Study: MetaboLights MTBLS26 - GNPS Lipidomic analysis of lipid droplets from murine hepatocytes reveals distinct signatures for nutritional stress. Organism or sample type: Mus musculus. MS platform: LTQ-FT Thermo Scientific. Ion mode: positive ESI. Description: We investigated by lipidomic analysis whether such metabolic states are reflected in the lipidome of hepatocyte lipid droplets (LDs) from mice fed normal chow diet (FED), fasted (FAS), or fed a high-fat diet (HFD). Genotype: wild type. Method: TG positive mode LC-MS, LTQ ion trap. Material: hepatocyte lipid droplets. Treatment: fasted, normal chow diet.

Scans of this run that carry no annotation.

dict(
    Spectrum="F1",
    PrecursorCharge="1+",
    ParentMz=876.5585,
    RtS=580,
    peakList=[(575.5370, 16), (576.4063, 32), (577.6022, 8), (578.4742, 16), (601.5650, 19), (602.3820, 55), (690.9139, 5), (808.4694, 100), (815.6127, 6), (817.1792, 7), (818.4071, 7), (829.5491, 7), (858.4028, 25), (858.9764, 12)]
)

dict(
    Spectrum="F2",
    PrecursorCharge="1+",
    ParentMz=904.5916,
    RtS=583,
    peakList=[(287.1118, 30), (469.7738, 5), (599.5490, 100), (604.6385, 55), (605.6760, 4), (625.4141, 6), (817.5980, 6), (824.2154, 5), (836.5475, 6), (844.5898, 10), (846.5905, 5), (886.5978, 8)]
)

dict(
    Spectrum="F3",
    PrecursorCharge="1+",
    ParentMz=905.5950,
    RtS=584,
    peakList=[(283.2727, 5), (286.9672, 69), (288.0909, 4), (599.4085, 9), (600.3195, 100), (605.4964, 11), (645.5447, 65), (649.4545, 5), (663.1818, 6), (807.6364, 4), (817.6520, 18), (837.5352, 29), (843.7772, 14), (869.3259, 15)]
)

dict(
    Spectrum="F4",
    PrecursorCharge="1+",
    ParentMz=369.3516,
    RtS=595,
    peakList=[(94.9713, 15), (109.0197, 13), (132.9881, 14), (135.0095, 51), (147.0033, 50), (149.0259, 34), (161.0193, 61), (163.0327, 18), (175.0663, 36), (187.1374, 14), (189.0800, 43), (201.0603, 19), (203.0810, 46), (205.1215, 15), (215.1041, 41), (217.1275, 22), (219.1021, 19), (229.1118, 33), (233.1126, 44), (243.1243, 100), (245.2363, 13), (247.1513, 19), (257.1408, 48), (259.1639, 48), (273.1615, 33), (285.2802, 13), (287.1887, 51), (313.3232, 14)]
)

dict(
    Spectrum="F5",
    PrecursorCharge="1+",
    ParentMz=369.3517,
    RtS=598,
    peakList=[(94.9636, 13), (108.9616, 15), (120.9891, 14), (135.0142, 54), (146.9985, 53), (149.0252, 35), (161.0151, 67), (163.1170, 18), (175.0387, 41), (187.0850, 12), (189.0704, 48), (201.0946, 21), (203.1152, 45), (205.1006, 15), (215.1063, 43), (217.2004, 23), (219.0944, 25), (229.1210, 30), (233.1465, 50), (243.1385, 100), (247.1628, 21), (257.1432, 57), (259.1357, 51), (271.2822, 13), (273.1742, 39), (285.2295, 16), (287.1894, 51), (313.1941, 17)]
)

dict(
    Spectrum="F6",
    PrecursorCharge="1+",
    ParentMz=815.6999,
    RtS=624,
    peakList=[(183.9966, 100), (461.1797, 20), (674.3282, 21), (679.3585, 5), (772.1730, 15), (797.5390, 39)]
)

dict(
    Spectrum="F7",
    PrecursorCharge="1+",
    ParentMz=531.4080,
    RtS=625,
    peakList=[(185.1617, 4), (273.0583, 55), (290.9126, 23), (345.1285, 100), (513.0472, 37)]
)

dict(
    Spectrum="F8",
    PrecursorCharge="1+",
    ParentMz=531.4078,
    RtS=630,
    peakList=[(166.9516, 5), (273.0604, 52), (291.1244, 19), (345.1230, 100), (512.9261, 28), (513.5491, 5)]
)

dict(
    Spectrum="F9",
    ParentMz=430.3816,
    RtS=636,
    peakList=[(121.0214, 7), (136.0853, 6), (152.0892, 4), (163.9741, 74), (164.9767, 100), (165.9311, 13), (205.0485, 91), (206.2630, 5), (311.3151, 9), (340.9992, 13), (341.9724, 46), (387.2590, 14), (402.3029, 6), (412.2083, 9)]
)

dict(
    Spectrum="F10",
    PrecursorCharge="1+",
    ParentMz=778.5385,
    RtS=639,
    peakList=[(184.1053, 16), (623.3954, 100), (637.4728, 11)]
)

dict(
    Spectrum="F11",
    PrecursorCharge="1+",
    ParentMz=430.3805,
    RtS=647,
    peakList=[(120.9945, 9), (136.0887, 9), (137.1074, 6), (163.9607, 72), (164.9786, 100), (165.9669, 14), (177.1418, 5), (205.0739, 73), (219.1722, 4), (311.2722, 5), (340.9880, 15), (341.9397, 40), (359.9301, 4), (387.3352, 16), (402.4260, 5), (412.3325, 9)]
)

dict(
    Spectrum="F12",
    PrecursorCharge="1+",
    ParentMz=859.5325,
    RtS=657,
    peakList=[(208.0259, 27), (283.0806, 100), (284.0945, 21), (343.4055, 8), (515.4066, 7), (599.5742, 36), (640.9091, 4), (673.6507, 27), (674.4863, 49), (702.1362, 10), (761.1804, 12), (761.7736, 8), (771.4495, 15), (772.2228, 8), (772.7674, 9), (791.5455, 4), (801.3177, 9)]
)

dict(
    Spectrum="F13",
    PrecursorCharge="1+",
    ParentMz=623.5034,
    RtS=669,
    peakList=[(142.9923, 8), (145.1468, 7), (155.0415, 8), (157.0762, 15), (159.1322, 10), (165.1271, 8), (167.0668, 9), (169.1347, 14), (171.0407, 17), (173.0921, 13), (181.1046, 9), (183.1340, 10), (185.1335, 13), (187.1023, 6), (195.1172, 7), (197.1546, 10), (199.1716, 18), (201.1463, 13), (209.1544, 9), (211.2204, 6), (213.1138, 12), (223.1696, 10), (225.2072, 10), (239.0861, 9), (253.1073, 8), (313.1986, 100), (337.3434, 33), (367.2447, 8)]
)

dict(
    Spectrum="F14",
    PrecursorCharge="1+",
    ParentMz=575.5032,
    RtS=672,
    peakList=[(133.1782, 11), (135.0751, 15), (137.1120, 10), (145.1467, 9), (147.0371, 12), (149.1214, 26), (156.9745, 9), (159.0548, 12), (161.0723, 27), (163.1312, 27), (175.1783, 20), (177.0945, 17), (189.1721, 15), (213.1549, 13), (221.2038, 10), (236.9932, 13), (239.1746, 33), (245.2454, 21), (263.1505, 100), (265.1841, 13), (301.3301, 24), (313.2850, 13), (319.2690, 98), (483.4540, 16), (501.5447, 53), (519.4499, 10), (556.8638, 11), (557.5539, 14)]
)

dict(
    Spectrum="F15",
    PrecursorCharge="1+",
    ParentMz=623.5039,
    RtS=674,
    peakList=[(143.0717, 12), (145.1234, 11), (153.0643, 10), (155.1180, 16), (157.0664, 13), (159.1003, 14), (161.1211, 9), (169.0846, 21), (170.9868, 18), (173.1542, 11), (181.0246, 10), (183.1311, 18), (185.1623, 13), (187.0898, 9), (195.0247, 12), (197.1279, 15), (199.1577, 15), (201.0352, 17), (211.1499, 12), (213.1396, 10), (223.1705, 12), (225.1072, 13), (239.1001, 12), (253.2146, 9), (293.2643, 9), (313.2017, 100), (337.1997, 40), (367.2064, 12)]
)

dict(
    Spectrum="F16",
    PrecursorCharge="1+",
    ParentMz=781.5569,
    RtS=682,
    peakList=[(184.0053, 100), (185.1264, 15), (626.5111, 12), (769.2869, 4)]
)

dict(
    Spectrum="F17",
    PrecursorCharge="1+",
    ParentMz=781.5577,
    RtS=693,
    peakList=[(183.9639, 100), (185.0474, 13), (626.4884, 15)]
)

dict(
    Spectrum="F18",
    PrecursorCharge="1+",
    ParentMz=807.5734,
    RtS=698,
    peakList=[(184.0060, 100), (185.0601, 16), (373.2043, 4), (480.1627, 7), (552.1620, 18), (765.4822, 7)]
)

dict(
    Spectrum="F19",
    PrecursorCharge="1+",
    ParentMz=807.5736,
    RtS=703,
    peakList=[(183.9894, 100), (185.0483, 12), (487.3306, 7), (552.3263, 17), (765.4901, 8)]
)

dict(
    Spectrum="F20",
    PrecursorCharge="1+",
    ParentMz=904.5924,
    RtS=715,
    peakList=[(599.5053, 5), (647.2222, 5), (648.4537, 12), (776.7805, 5), (784.4117, 6), (808.3663, 10), (817.6528, 11), (836.4941, 100), (844.5771, 14), (858.2770, 10), (868.5132, 12)]
)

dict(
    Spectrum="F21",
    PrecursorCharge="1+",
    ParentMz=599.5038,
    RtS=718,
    peakList=[(203.1846, 4), (245.2502, 6), (263.2608, 11), (269.2697, 5), (313.2102, 100), (319.2804, 16), (337.2396, 7), (525.4388, 5), (543.4172, 5)]
)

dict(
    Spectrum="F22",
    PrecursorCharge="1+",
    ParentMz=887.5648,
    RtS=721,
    peakList=[(269.2230, 9), (283.0034, 17), (285.0909, 5), (343.1405, 8), (602.4545, 5), (627.5399, 96), (761.4982, 10), (802.4586, 66), (816.3636, 4), (819.5986, 8), (827.5859, 9), (829.4589, 100), (842.9601, 11), (869.7657, 9)]
)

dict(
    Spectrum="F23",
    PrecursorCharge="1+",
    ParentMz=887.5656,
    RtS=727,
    peakList=[(269.2703, 7), (283.0628, 19), (341.1303, 4), (517.4054, 8), (625.6313, 8), (627.3943, 20), (697.4001, 5), (727.5909, 6), (737.4995, 5), (799.4952, 4), (802.0378, 5), (802.5636, 30), (819.7704, 5), (826.9491, 8), (829.4973, 100)]
)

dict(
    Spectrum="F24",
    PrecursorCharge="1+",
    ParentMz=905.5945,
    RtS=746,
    peakList=[(328.2285, 17), (478.5455, 5), (560.4987, 13), (577.4108, 13), (631.8182, 5), (652.4689, 23), (779.5822, 11), (787.8570, 9), (823.5955, 10), (837.5863, 100), (845.5794, 43), (846.9091, 5), (859.0399, 10), (887.0909, 5)]
)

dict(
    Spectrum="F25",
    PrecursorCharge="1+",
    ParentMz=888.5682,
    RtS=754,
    peakList=[(236.1815, 16), (269.3281, 11), (282.9106, 16), (489.4546, 4), (627.3720, 21), (628.4969, 100), (803.5022, 7), (828.6415, 73), (830.3869, 37)]
)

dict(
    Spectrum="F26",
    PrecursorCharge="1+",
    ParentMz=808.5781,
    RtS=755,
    peakList=[(183.9557, 100), (185.0709, 18), (185.9951, 7), (373.2235, 4), (480.2910, 9), (487.2462, 9), (552.2214, 27), (765.5659, 8)]
)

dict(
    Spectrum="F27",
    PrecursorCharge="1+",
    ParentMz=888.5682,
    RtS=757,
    peakList=[(270.9623, 9), (343.6733, 10), (559.9181, 14), (627.4929, 21), (628.5272, 100), (649.8188, 11), (768.5455, 4), (804.4106, 7), (827.4109, 8), (828.4580, 95), (830.4707, 71), (841.8647, 7), (870.4160, 9)]
)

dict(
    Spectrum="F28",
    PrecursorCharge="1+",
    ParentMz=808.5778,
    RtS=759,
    peakList=[(183.9631, 100), (184.9731, 18), (185.9855, 6), (373.2368, 4), (480.3131, 7), (487.2765, 9), (552.2207, 20), (765.3381, 5)]
)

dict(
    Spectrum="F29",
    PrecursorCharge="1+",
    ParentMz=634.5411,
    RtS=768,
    peakList=[(337.2156, 16), (599.4366, 28), (617.4594, 100)]
)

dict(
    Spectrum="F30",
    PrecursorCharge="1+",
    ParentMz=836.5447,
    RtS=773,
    peakList=[(373.3463, 14), (443.4161, 10), (487.2252, 40), (489.2242, 4), (506.5822, 4), (508.3394, 57), (552.2531, 100), (553.4146, 5), (554.4224, 17), (580.4805, 23), (651.4490, 16), (778.5195, 33), (793.5017, 23)]
)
